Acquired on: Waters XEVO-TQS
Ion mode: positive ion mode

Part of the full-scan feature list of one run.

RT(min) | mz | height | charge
16.44 | 550.227 | 3.0e6 | -
16.49 | 824.055 | 4.6e6 | -
16.49 | 334.007 | 4.6e6 | -
16.49 | 358.778 | 4.6e6 | -
16.49 | 434.756 | 4.0e6 | -
16.49 | 825.079 | 4.0e6 | -
16.49 | 181.668 | 3.9e6 | -
16.49 | 337.336 | 3.9e6 | -
16.49 | 146.463 | 3.8e6 | -
16.49 | 825.399 | 3.6e6 | -
16.49 | 551.187 | 3.5e6 | -
16.49 | 824.951 | 3.4e6 | -
16.49 | 432.004 | 3.4e6 | -
16.49 | 825.143 | 3.4e6 | -
16.49 | 551.251 | 3.0e6 | -
16.49 | 550.291 | 3.0e6 | -
16.49 | 407.745 | 2.8e6 | -
16.49 | 368.188 | 2.6e6 | -
16.54 | 824.823 | 4.4e6 | -
16.54 | 825.463 | 4.4e6 | -
16.54 | 304.883 | 4.3e6 | -
16.54 | 336.568 | 4.1e6 | -
16.54 | 336.504 | 4.1e6 | -
16.54 | 290.034 | 4.0e6 | -
16.54 | 334.199 | 3.6e6 | -
16.54 | 122.332 | 3.2e6 | -
16.54 | 385.150 | 3.0e6 | -
16.54 | 223.849 | 2.9e6 | -
16.54 | 407.809 | 2.8e6 | -
16.60 | 363.707 | 4.2e6 | -
16.60 | 153.888 | 3.8e6 | -
16.60 | 333.943 | 3.7e6 | -
16.60 | 407.937 | 3.3e6 | -
16.60 | 358.522 | 3.3e6 | -
16.60 | 164.705 | 3.2e6 | -
16.60 | 138.590 | 3.2e6 | -
16.60 | 289.970 | 2.6e6 | -
16.65 | 138.718 | 4.3e6 | -
16.65 | 139.230 | 4.1e6 | -
16.65 | 346.937 | 3.4e6 | -
16.65 | 191.013 | 3.0e6 | -
16.65 | 319.029 | 2.8e6 | -
16.65 | 303.603 | 2.6e6 | -
16.70 | 358.586 | 4.6e6 | -
16.70 | 141.854 | 4.6e6 | -
16.70 | 358.842 | 4.2e6 | -
16.70 | 359.034 | 3.9e6 | -
16.70 | 201.062 | 3.9e6 | -
16.70 | 180.515 | 3.8e6 | -
16.70 | 408.065 | 3.8e6 | -
16.70 | 165.601 | 3.7e6 | -
16.70 | 147.231 | 3.4e6 | -
16.75 | 181.283 | 4.4e6 | -
16.75 | 158.240 | 4.1e6 | -
16.75 | 151.904 | 3.1e6 | -
16.75 | 158.304 | 2.8e6 | -
16.75 | 337.656 | 2.8e6 | -
16.81 | 142.174 | 4.7e6 | -
16.81 | 337.784 | 4.4e6 | -
16.81 | 200.870 | 4.3e6 | -
16.81 | 164.769 | 4.2e6 | -
16.81 | 141.726 | 3.9e6 | -
16.81 | 145.311 | 3.8e6 | -
16.81 | 141.662 | 3.7e6 | -
16.81 | 183.844 | 3.4e6 | -
16.81 | 198.502 | 3.3e6 | -
16.81 | 201.190 | 2.9e6 | -
16.81 | 148.703 | 2.8e6 | -
16.86 | 200.998 | 4.0e6 | -
16.86 | 304.755 | 3.8e6 | -
16.86 | 390.911 | 3.6e6 | -
16.86 | 191.141 | 3.5e6 | -
16.86 | 209.895 | 3.3e6 | -
16.91 | 358.971 | 4.6e6 | -
16.91 | 142.046 | 4.3e6 | -
16.91 | 152.864 | 3.6e6 | -
16.91 | 338.552 | 3.5e6 | -
16.91 | 170.914 | 3.3e6 | -
16.91 | 346.361 | 3.3e6 | -
16.91 | 166.754 | 3.2e6 | -
16.91 | 217.000 | 2.8e6 | -
16.96 | 125.340 | 4.3e6 | -
16.96 | 200.614 | 3.7e6 | -
17.02 | 336.632 | 4.6e6 | -
17.02 | 118.235 | 3.9e6 | -
17.02 | 185.124 | 3.9e6 | -
17.02 | 165.089 | 3.8e6 | -
17.02 | 185.060 | 3.7e6 | -
17.02 | 358.650 | 3.6e6 | -
17.02 | 200.806 | 3.5e6 | -
17.02 | 206.951 | 3.0e6 | -
17.07 | 149.151 | 3.7e6 | -
17.12 | 158.240 | 4.5e6 | -
17.12 | 148.767 | 3.6e6 | -
17.12 | 152.928 | 3.6e6 | -
17.12 | 363.707 | 3.5e6 | -
17.12 | 354.170 | 3.4e6 | -
17.12 | 347.193 | 2.9e6 | -
17.18 | 165.153 | 4.2e6 | -
17.18 | 361.531 | 3.5e6 | -
17.18 | 202.086 | 2.9e6 | -
17.23 | 338.424 | 4.6e6 | -
17.23 | 184.740 | 4.2e6 | -
17.23 | 126.172 | 4.0e6 | -
17.23 | 313.013 | 3.5e6 | -
17.23 | 275.824 | 3.3e6 | -
17.23 | 190.821 | 3.2e6 | -
17.23 | 152.800 | 2.9e6 | -
17.28 | 182.628 | 4.5e6 | -
17.28 | 337.720 | 4.5e6 | -
17.28 | 353.786 | 4.4e6 | -
17.28 | 153.056 | 4.2e6 | -
17.28 | 364.155 | 4.1e6 | -
17.28 | 153.120 | 3.1e6 | -
17.28 | 147.999 | 3.0e6 | -
17.28 | 151.904 | 2.9e6 | -
17.33 | 345.529 | 4.7e6 | -
17.33 | 138.654 | 4.1e6 | -
17.33 | 117.787 | 3.9e6 | -
17.33 | 364.219 | 3.9e6 | -
17.33 | 227.946 | 3.2e6 | -
17.33 | 314.037 | 3.2e6 | -
17.33 | 333.943 | 2.9e6 | -
17.39 | 183.204 | 4.4e6 | -
17.39 | 353.914 | 3.9e6 | -
17.39 | 188.900 | 3.3e6 | -
17.39 | 200.742 | 3.2e6 | -
17.39 | 200.678 | 3.2e6 | -
17.44 | 275.888 | 4.6e6 | -
17.44 | 170.786 | 4.5e6 | -
17.44 | 183.972 | 4.0e6 | -
17.44 | 166.818 | 3.8e6 | -
17.44 | 154.656 | 3.5e6 | -
17.44 | 140.318 | 3.2e6 | -
17.44 | 347.001 | 3.2e6 | -
17.49 | 183.268 | 4.2e6 | -
17.49 | 170.850 | 3.7e6 | -
17.49 | 312.821 | 3.7e6 | -
17.49 | 162.977 | 3.5e6 | -
17.49 | 333.815 | 3.1e6 | -
17.54 | 274.544 | 3.9e6 | -
17.54 | 210.855 | 3.8e6 | -
17.54 | 98.009 | 3.5e6 | -
17.54 | 228.010 | 3.4e6 | -
17.60 | 166.882 | 4.6e6 | -
17.60 | 141.918 | 4.5e6 | -
17.60 | 304.819 | 4.2e6 | -
17.60 | 353.850 | 3.9e6 | -
17.60 | 97.881 | 3.6e6 | -
17.60 | 183.780 | 3.1e6 | -
17.60 | 210.663 | 3.0e6 | -
17.65 | 312.884 | 4.0e6 | -
17.65 | 210.151 | 4.0e6 | -
17.65 | 353.978 | 4.0e6 | -
17.65 | 226.985 | 3.9e6 | -
17.65 | 184.804 | 3.5e6 | -
17.65 | 194.981 | 3.4e6 | -
17.70 | 333.687 | 4.1e6 | -
17.70 | 151.968 | 3.6e6 | -
17.70 | 164.769 | 3.6e6 | -
17.70 | 276.016 | 3.4e6 | -
17.76 | 184.996 | 4.1e6 | -
17.76 | 363.643 | 3.9e6 | -
17.76 | 295.090 | 3.8e6 | -
17.76 | 152.160 | 3.7e6 | -
17.76 | 223.977 | 3.7e6 | -
17.76 | 279.856 | 3.2e6 | -
17.76 | 126.236 | 3.1e6 | -
17.81 | 209.895 | 4.3e6 | -
17.81 | 305.268 | 4.1e6 | -
17.81 | 109.914 | 3.6e6 | -
17.81 | 178.915 | 3.6e6 | -
17.81 | 147.807 | 3.1e6 | -
17.86 | 201.126 | 3.6e6 | -
17.86 | 59.988 | 3.5e6 | -
17.86 | 145.951 | 3.0e6 | -
17.91 | 151.904 | 3.8e6 | -
17.91 | 184.740 | 3.1e6 | -
17.97 | 313.141 | 4.5e6 | -
17.97 | 247.212 | 3.9e6 | -
17.97 | 239.019 | 3.6e6 | -
17.97 | 289.970 | 3.3e6 | -
18.02 | 164.897 | 4.5e6 | -
18.02 | 151.776 | 4.3e6 | -
18.02 | 184.868 | 4.3e6 | -
18.02 | 138.142 | 4.2e6 | -
18.02 | 138.014 | 3.8e6 | -
18.02 | 212.007 | 3.6e6 | -
18.02 | 313.205 | 3.5e6 | -
18.02 | 207.015 | 3.4e6 | -
18.07 | 304.755 | 4.0e6 | -
18.07 | 359.034 | 3.7e6 | -
18.07 | 260.974 | 3.3e6 | -
18.12 | 184.932 | 4.6e6 | -
18.12 | 364.219 | 4.1e6 | -
18.12 | 304.883 | 4.0e6 | -
18.12 | 353.914 | 3.7e6 | -
18.12 | 195.109 | 3.3e6 | -
18.18 | 354.106 | 4.8e6 | -
18.18 | 127.004 | 4.5e6 | -
